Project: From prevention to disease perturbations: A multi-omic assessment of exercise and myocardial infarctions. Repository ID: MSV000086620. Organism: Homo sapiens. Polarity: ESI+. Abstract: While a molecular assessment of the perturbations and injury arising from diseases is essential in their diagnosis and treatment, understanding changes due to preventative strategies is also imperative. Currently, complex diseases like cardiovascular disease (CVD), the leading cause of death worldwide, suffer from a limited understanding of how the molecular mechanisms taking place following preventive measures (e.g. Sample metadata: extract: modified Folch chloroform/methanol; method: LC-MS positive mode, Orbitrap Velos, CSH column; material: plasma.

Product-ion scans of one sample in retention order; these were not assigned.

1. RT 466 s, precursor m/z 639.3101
525.2701|1%
526.2513|3%
527.2435|1%
581.7264|24%
582.4214|100%
583.2437|25%

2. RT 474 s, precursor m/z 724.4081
325.3059|5%
353.2126|4%
355.3350|3%
506.0060|3%
582.7694|2%
595.5105|3%
637.5730|18%
638.3348|100%
659.3823|8%
663.0746|5%
664.0487|4%
665.9171|11%
667.1909|6%
688.6047|8%
695.2249|5%
706.3954|15%
707.5139|5%
716.8989|2%

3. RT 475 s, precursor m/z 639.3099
526.2400|3%
527.2066|3%
581.4960|12%
582.3485|78%
583.2822|100%

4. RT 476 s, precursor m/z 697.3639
354.1764|4%
369.3246|10%
559.4807|4%
593.4015|7%
607.6035|3%
620.4070|6%
621.6647|3%
623.3963|4%
637.3417|100%
638.4636|29%
639.5167|39%
641.3067|11%
659.3907|26%
660.4892|20%
679.4761|17%
680.4790|7%
688.2478|33%
688.8837|5%

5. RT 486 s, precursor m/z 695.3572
104.1064|3%
184.0735|2%
219.9791|1%
230.8405|2%
237.0658|1%
267.0340|1%
286.3535|2%
307.2608|3%
318.2119|3%
324.3057|2%
340.9569|1%
416.1777|43%
488.2522|1%
492.8170|1%
506.3521|3%
537.1100|1%
610.3221|100%
624.3096|2%

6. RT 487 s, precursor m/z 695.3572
416.1879|100%
416.9809|2%
506.7129|2%
533.4332|3%
571.4474|3%
592.2168|4%
605.3915|2%
610.3394|85%
635.3023|4%
636.4496|3%
637.5178|6%
639.4148|3%
651.3329|2%
660.6390|2%
676.7091|3%
677.6501|7%
678.5751|6%
679.5419|3%

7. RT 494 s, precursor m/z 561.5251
245.1311|3%
246.2281|6%
247.2593|4%
263.1814|7%
264.2457|14%
265.3057|6%
280.2523|52%
281.2306|100%
282.2008|50%
282.8568|2%
376.0089|2%
403.3329|1%
421.1362|2%
421.9008|1%
524.4255|1%
525.3504|2%
542.4683|3%
543.5335|10%

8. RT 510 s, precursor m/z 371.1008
149.0449|8%
223.0638|1%
266.9990|100%
268.9784|5%
281.0511|16%
285.0096|100%
299.0619|6%
339.0383|5%
355.0701|100%

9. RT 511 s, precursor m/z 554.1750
355.1208|3%
371.0406|100%
392.3516|3%
469.0805|14%
479.2531|5%
480.2148|7%
481.2690|6%
491.1820|12%
493.4687|9%
494.1682|18%
495.3593|8%
496.3882|8%
510.4063|4%
518.0610|8%
519.1525|21%
535.2020|15%
536.5155|33%
537.4186|29%

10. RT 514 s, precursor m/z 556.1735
371.2471|62%
372.1543|27%
373.1464|89%
387.3640|8%
481.0062|10%
493.1953|21%
495.9953|12%
497.1713|12%
498.0845|12%
511.5678|8%
520.2781|20%
521.2169|47%
526.2068|13%
536.9366|13%
538.1824|61%
539.3624|100%
540.4062|9%
546.8566|8%

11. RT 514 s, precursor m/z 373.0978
149.0446|2%
186.7760|1%
266.9979|10%
267.9995|7%
268.9960|41%
270.9758|2%
283.0475|5%
283.2627|2%
285.0099|11%
286.0092|6%
287.0063|47%
288.8680|1%
297.1420|1%
301.0598|2%
341.0345|2%
357.0674|100%

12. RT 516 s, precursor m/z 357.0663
91.0568|1%
266.9990|29%
267.9994|52%
268.9961|41%
269.9775|2%
270.9740|2%
285.0096|26%
286.0098|52%
287.0067|42%
340.0389|3%
341.0360|3%
357.0676|100%

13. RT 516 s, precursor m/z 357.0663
263.3028|1%
265.2282|1%
266.9825|49%
267.9647|90%
268.9941|100%
270.0244|7%
270.9712|6%
283.2732|1%
284.9183|12%
285.9934|18%
286.9881|23%
338.3467|3%
339.2660|3%
340.0454|7%
341.0836|11%

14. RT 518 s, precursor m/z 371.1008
91.0571|1%
149.0448|7%
223.0633|1%
266.9991|98%
268.9785|4%
281.0513|14%
285.0096|94%
299.0621|6%
339.0387|4%
355.0701|100%

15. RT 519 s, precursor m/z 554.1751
123.0373|2%
239.2756|2%
321.3424|1%
338.2502|1%
355.1415|2%
371.0671|100%
371.9193|2%
382.7278|2%
413.7950|1%
425.4296|1%
472.4398|1%
493.4795|2%
494.6979|3%
496.1434|3%
511.2006|2%
518.9760|18%
536.1235|10%
537.1375|25%

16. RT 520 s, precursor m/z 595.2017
338.2406|24%
339.2303|8%
370.9917|6%
447.0681|8%
475.3616|12%
531.0414|6%
534.5266|8%
535.2777|20%
536.3880|6%
537.2464|7%
546.3925|7%
550.8591|9%
558.7724|7%
559.5076|18%
562.7231|8%
576.6718|42%
577.4830|100%
578.8760|29%

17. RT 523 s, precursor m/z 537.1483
184.0966|21%
198.1287|13%
280.0838|6%
281.1071|20%
282.0138|14%
306.3373|8%
383.1621|8%
452.3817|11%
477.3735|31%
478.5099|11%
479.3006|49%
492.8781|10%
500.7735|9%
504.0773|45%
518.3236|100%
519.5201|87%
520.2486|87%
528.0930|39%

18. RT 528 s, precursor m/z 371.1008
106.0861|7%
132.9906|3%
145.0268|4%
149.0451|7%
157.0270|12%
170.9951|3%
171.0423|4%
175.0008|3%
189.0166|5%
266.9990|98%
268.9781|4%
281.0513|13%
285.0097|97%
299.0624|6%
311.1696|4%
313.1679|13%
339.0386|5%
355.0701|100%

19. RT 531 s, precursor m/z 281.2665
121.1333|2%
123.1210|2%
128.0794|2%
135.0857|2%
142.0356|3%
149.1550|3%
151.1605|3%
170.1589|3%
175.1774|2%
179.2267|3%
184.1718|4%
189.2239|2%
196.2283|2%
221.2623|4%
245.2740|40%
246.2541|20%
263.2569|100%
264.2501|49%

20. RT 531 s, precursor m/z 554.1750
104.1067|16%
120.9677|6%
128.9525|7%
133.0851|5%
164.9198|6%
184.0735|28%
255.2325|8%
295.1935|34%
296.1979|31%
297.2018|18%
314.2091|9%
391.3207|11%
410.4535|5%
432.7618|4%
434.4295|5%
493.2704|9%
497.3471|12%
511.2795|100%

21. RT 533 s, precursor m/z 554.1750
184.0737|8%
295.1589|17%
296.2531|23%
297.2685|24%
298.2362|10%
391.3419|9%
468.9548|21%
481.3945|10%
493.2964|49%
493.9213|12%
495.4337|61%
496.4153|38%
497.3307|23%
511.1841|52%
535.4505|27%
536.3437|33%
537.4232|100%
545.5721|11%

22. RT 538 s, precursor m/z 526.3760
184.1701|29%
185.0918|9%
186.0863|1%
507.4157|100%
508.2821|25%

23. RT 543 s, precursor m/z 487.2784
146.9606|12%
341.3153|15%
363.3236|3%
443.2692|5%
469.4052|1%
487.2727|100%

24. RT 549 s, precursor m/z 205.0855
138.1391|19%
205.0856|100%

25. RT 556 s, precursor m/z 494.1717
213.1252|2%
265.0485|2%
295.2784|2%
325.3210|3%
392.8462|2%
412.4123|3%
433.2573|4%
435.4778|2%
445.1176|100%
447.4911|2%
448.2904|2%
451.3578|2%
458.4568|3%
462.2570|3%
475.3892|9%
476.4060|22%
477.2979|30%
480.0936|2%

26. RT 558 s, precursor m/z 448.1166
107.9522|4%
147.0660|14%
149.0451|20%
149.0623|5%
150.0445|6%
151.0412|18%
236.9532|5%
294.9300|6%
324.9747|6%
327.9814|9%
340.9927|6%
342.0175|26%
343.0140|55%
344.0157|100%
360.0291|11%
361.0256|19%
362.0260|46%
432.0825|5%

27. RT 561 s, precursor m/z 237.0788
81.0724|5%
95.1024|7%
99.1262|4%
121.0945|18%
148.9987|4%
159.2080|14%
161.1967|5%
167.1499|7%
171.2017|27%
172.1956|8%
177.2038|9%
201.1424|15%
206.1037|7%
216.8585|10%
218.1607|15%
219.2139|100%
224.2414|6%
228.1139|8%

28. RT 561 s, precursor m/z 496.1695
184.1053|20%
214.9692|4%
283.2652|3%
285.1304|3%
304.3061|11%
321.6730|2%
411.0428|7%
411.8240|3%
435.4576|4%
436.2231|3%
437.4917|8%
439.0083|13%
440.3900|6%
447.1255|12%
464.3168|3%
478.2989|100%
479.4275|42%
487.5173|8%

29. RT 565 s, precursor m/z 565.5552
248.1978|2%
265.3084|2%
266.2750|3%
267.2892|2%
282.2779|61%
283.2731|100%
284.2591|60%
509.1884|5%
548.6412|1%

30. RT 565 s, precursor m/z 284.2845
114.1087|2%
128.1128|2%
136.1352|2%
142.1525|2%
150.1325|3%
156.1789|2%
164.1776|3%
171.2099|2%
178.2157|2%
185.2074|3%
192.1761|2%
199.2067|3%
213.1998|3%
227.2320|3%
248.2625|64%
249.2059|3%
266.2563|100%
267.2033|4%

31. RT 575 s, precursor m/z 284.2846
114.1417|2%
128.1510|2%
135.1665|1%
142.1462|2%
150.1844|3%
157.1999|2%
164.2021|3%
170.2130|2%
171.2206|2%
178.2090|3%
192.2389|2%
198.2395|1%
199.2273|3%
213.2263|3%
227.2459|3%
248.2762|63%
266.2561|100%
267.1989|2%

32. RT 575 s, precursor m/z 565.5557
247.2821|2%
265.3306|2%
267.2085|2%
282.2856|51%
283.2654|100%
284.2443|48%
284.9734|2%
509.1503|1%
548.4821|2%

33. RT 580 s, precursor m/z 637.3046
147.1169|1%
239.0471|1%
320.2259|6%
337.0234|4%
338.2353|1%
353.1886|1%
356.2020|15%
393.0861|13%
449.1479|2%
469.1183|2%
525.1798|14%
581.2415|39%
637.3045|100%

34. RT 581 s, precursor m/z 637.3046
336.8942|1%
356.1020|25%
393.0852|2%
525.1251|4%
552.1135|2%
555.1926|1%
577.2060|2%
579.4835|1%
581.1738|100%
581.8423|3%
601.6052|1%
619.3445|2%
628.9277|2%

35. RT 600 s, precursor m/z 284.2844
114.0898|2%
128.0931|2%
129.1124|2%
150.1503|3%
152.2015|2%
157.1414|2%
164.1539|3%
178.1617|3%
185.1900|3%
192.1289|2%
199.2080|3%
213.2657|3%
227.1989|4%
247.2592|3%
248.2645|58%
249.2976|13%
266.2631|100%
267.2239|26%

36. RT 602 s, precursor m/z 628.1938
207.0032|10%
223.0003|35%
225.0495|5%
240.9961|7%
355.0633|26%
371.0611|100%
389.1874|4%
419.2596|2%
445.1476|31%
506.7600|3%
510.2234|3%
543.1185|9%
565.6523|4%
568.0605|5%
592.9848|44%
609.1224|8%
610.4984|18%
611.4402|14%

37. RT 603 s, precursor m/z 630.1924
206.9689|21%
223.0457|67%
225.0478|24%
355.0274|24%
357.2012|41%
371.0527|71%
372.1408|37%
373.1291|100%
395.3271|13%
445.2012|22%
446.2194|14%
447.2004|34%
510.3573|23%
570.5139|12%
594.1042|12%
595.0648|58%
611.8027|37%
612.9075|33%

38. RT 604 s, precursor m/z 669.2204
172.0477|5%
256.2288|10%
263.2417|5%
280.3420|9%
296.2560|13%
298.1458|53%
332.3151|9%
354.3281|14%
455.2624|5%
469.5471|6%
584.0523|17%
587.3480|5%
609.3756|6%
611.3906|100%
613.1725|5%
650.5566|6%
651.5186|11%
653.3953|5%

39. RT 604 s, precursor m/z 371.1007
91.0571|1%
147.0652|1%
149.0448|9%
223.0643|1%
266.9990|94%
268.9783|4%
281.0511|16%
285.0096|100%
299.0618|6%
339.0382|4%
355.0701|69%

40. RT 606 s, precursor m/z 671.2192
256.1814|23%
280.3173|25%
298.2677|25%
449.0807|26%
523.2739|17%
585.6617|16%
586.2690|23%
589.4276|22%
610.5173|21%
611.2657|30%
612.4906|100%
613.4518|57%
627.1375|35%
628.1540|28%
635.3132|16%
652.2319|21%
653.4373|50%
654.5691|24%

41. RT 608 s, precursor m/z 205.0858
111.8499|21%
130.1611|19%
144.9475|20%
164.9198|41%
193.9828|29%
198.7777|22%
205.0855|100%

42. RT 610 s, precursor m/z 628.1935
207.0090|6%
223.1419|34%
225.1078|4%
241.1191|2%
297.1017|7%
355.1182|14%
371.1033|100%
389.1313|6%
439.3615|1%
445.1546|30%
477.4689|1%
519.2819|2%
543.1505|2%
545.9529|2%
577.2385|2%
591.9455|2%
593.1680|28%
611.1626|7%

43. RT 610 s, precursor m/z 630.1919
207.1405|10%
223.1619|63%
224.2395|32%
225.0192|31%
298.0255|9%
357.0291|33%
371.2111|72%
372.1835|61%
373.1058|100%
377.1552|11%
391.0569|12%
445.2725|31%
446.3948|14%
447.1589|35%
544.9923|7%
570.3450|13%
595.1940|45%
612.5642|57%

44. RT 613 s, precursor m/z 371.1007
91.0571|2%
149.0447|7%
223.0643|1%
266.9990|99%
268.9775|4%
281.0513|15%
285.0096|100%
299.0614|7%
310.3075|1%
339.0382|4%
355.0700|68%

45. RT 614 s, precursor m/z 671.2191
303.2416|22%
354.8102|18%
375.1859|22%
390.2355|16%
449.1533|17%
479.4478|14%
555.4476|20%
583.6880|17%
585.5819|35%
586.8823|22%
596.7439|16%
611.4378|23%
612.8187|100%
613.7881|28%
634.5831|15%
635.4073|21%
652.9874|31%
653.8324|49%

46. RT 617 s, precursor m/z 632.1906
334.2724|34%
335.2201|19%
483.8205|27%
489.3664|20%
547.0413|100%
549.8292|25%
555.6032|25%
568.5543|24%
569.6069|20%
571.4728|19%
572.2623|32%
573.4512|32%
574.4197|32%
590.2253|24%
597.1499|35%
613.7273|77%
614.6078|55%
615.4211|33%

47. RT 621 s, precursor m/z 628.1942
171.1218|7%
371.0576|8%
383.2203|8%
415.2882|30%
467.5459|8%
480.9032|6%
542.9991|34%
543.8030|7%
546.2165|15%
553.6785|8%
568.3575|66%
569.6851|28%
580.5439|7%
584.0370|9%
591.7095|7%
609.4597|20%
610.3542|100%
611.4376|78%

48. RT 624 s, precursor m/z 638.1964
102.0675|10%
117.0904|5%
128.9526|10%
133.0859|34%
177.1121|11%
266.8620|5%
337.0215|9%
363.0508|5%
389.2309|5%
393.0844|11%
394.0905|7%
520.5445|5%
525.1840|13%
526.1833|27%
535.4421|6%
539.8262|6%
581.2385|20%
582.2457|100%

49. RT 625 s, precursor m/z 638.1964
355.7733|3%
502.9422|5%
553.2198|6%
556.3386|3%
573.2598|6%
578.0378|6%
580.5282|5%
581.3209|20%
582.3026|64%
601.4379|3%
602.4951|18%
603.1628|100%
607.4566|3%
619.6188|3%
620.5044|10%
621.5786|21%
629.2842|57%
630.0682|9%

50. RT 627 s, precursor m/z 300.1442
97.0874|6%
199.0919|6%
211.2240|12%
213.0072|6%
225.2185|16%
234.2089|5%
237.1646|7%
240.0141|23%
240.9892|7%
254.8632|8%
258.1017|8%
259.1437|5%
264.2585|26%
272.3119|6%
281.2775|14%
282.2856|100%
283.1970|74%
285.0292|11%

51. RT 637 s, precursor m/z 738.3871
229.0725|3%
548.2440|100%
549.2703|3%
618.4100|2%
653.1375|4%
653.8088|2%
656.8558|3%
677.3499|1%
678.4552|3%
679.3997|2%
680.2231|3%
694.2506|2%
695.3814|2%
699.1440|1%
702.4581|1%
719.4064|3%
720.4691|7%
721.5171|6%

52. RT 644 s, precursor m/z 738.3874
164.9218|12%
189.1689|12%
208.1686|11%
219.1745|18%
229.0982|16%
265.7804|12%
301.2498|10%
302.1108|100%
328.9275|15%
331.1403|16%
433.2480|13%
520.2775|93%
548.2468|67%
558.8087|10%
561.8491|11%

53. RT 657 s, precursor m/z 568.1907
147.0656|10%
149.0445|14%
163.0601|4%
207.0317|4%
223.0636|35%
225.0423|5%
237.0791|78%
266.9989|14%
281.0509|70%
285.0095|13%
299.0613|26%
311.1001|3%
326.9642|6%
341.0163|11%
355.0697|100%
371.1010|6%
415.0359|15%
417.8601|3%

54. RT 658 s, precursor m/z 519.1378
147.0656|24%
149.0448|41%
167.0556|3%
207.0322|3%
221.0843|14%
223.0637|7%
225.0432|3%
239.0943|3%
281.0511|100%
299.0617|45%
324.9869|2%
326.9658|22%
341.0180|14%
344.9763|14%
355.0678|2%
359.0289|6%
399.0033|1%
415.0370|19%

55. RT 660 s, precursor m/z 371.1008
149.0448|7%
223.0632|1%
266.9987|95%
268.9780|4%
281.0511|14%
285.0094|95%
299.0610|6%
339.0382|5%
355.0698|100%

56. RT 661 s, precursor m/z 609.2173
323.3134|100%
324.2386|93%
325.2274|19%
341.2443|8%
386.9506|9%
451.3213|9%
519.6133|10%
524.1210|39%
527.2493|61%
546.3499|9%
549.0895|14%
550.8616|28%
551.5754|13%
565.1133|9%
577.1150|8%
590.5541|23%
591.4578|74%
592.4586|22%

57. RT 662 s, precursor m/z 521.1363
281.0258|19%
282.0296|10%
283.0349|27%
298.9722|5%
300.1220|2%
301.0482|6%
417.0144|2%
502.4274|2%
503.5864|3%
505.0738|100%

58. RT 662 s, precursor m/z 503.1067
147.0657|44%
149.0449|69%
167.0555|5%
207.0318|1%
221.0845|25%
225.0437|1%
239.0951|5%
281.0512|100%
299.0619|41%
324.9861|2%
326.9660|32%
341.0179|24%
344.9767|25%
359.0287|10%
399.0053|2%
415.0369|47%

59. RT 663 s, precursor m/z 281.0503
105.0414|4%
142.1877|4%
149.0387|4%
163.1870|3%
165.0951|4%
179.2162|4%
189.1744|4%
198.0287|5%
205.0559|6%
206.0056|18%
207.1436|32%
221.1320|4%
245.2878|28%
246.3121|14%
263.2173|100%
264.1525|28%
265.0596|17%
267.0814|14%

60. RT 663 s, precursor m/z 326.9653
215.0708|1%
311.9413|1%
326.9655|100%
